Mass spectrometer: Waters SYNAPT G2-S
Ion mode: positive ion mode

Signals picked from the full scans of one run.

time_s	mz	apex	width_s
1330	800.235	6.8e2	12
1337	762.225	5.6e2	6
1341	781.135	5.0e2	7
1345	762.216	9.5e2	32
1348	140.002	1.4e3	9
1350	782.147	7.5e2	24
1352	688.202	5.4e2	7
1356	516.538	7.4e2	27
1356	802.245	5.9e2	11
1356	528.511	4.9e2	15
1361	836.236	7.4e2	44
1371	763.213	4.8e2	10
1373	285.333	8.1e2	48
1374	530.526	5.9e2	19
1378	802.235	5.0e2	16
1379	802.243	7.4e2	30
1380	538.160	6.8e2	11
1383	460.476	5.2e2	122
1388	279.092	7.3e2	24
1388	631.112	5.0e2	12
1395	269.302	7.3e2	45
1398	801.248	9.4e2	10
1399	782.145	6.5e2	44
1399	708.127	6.1e2	6
1400	835.225	8.6e2	6
1400	782.148	5.9e2	44
1401	423.198	6.2e2	6
1402	133.063	4.9e2	17
1408	707.135	5.3e2	12
1412	241.273	6.9e2	5
1424	780.149	1.2e3	34
1425	762.216	1.1e3	48
1428	460.478	5.2e2	34
1434	708.127	4.8e2	22
1437	570.595	6.5e2	46
1439	401.215	5.1e2	8
1443	538.160	5.4e2	12
1445	341.017	5.6e2	5
1446	801.244	1.3e3	157
1453	803.247	4.9e2	11
1469	460.476	5.5e2	57
1470	613.185	7.3e2	4
1471	762.216	9.6e2	15
1473	570.594	5.5e2	41
1477	402.406	6.8e2	12
1479	801.252	9.2e2	9
1481	802.245	6.6e2	22
1482	124.086	5.0e2	10
1492	688.191	5.9e2	13
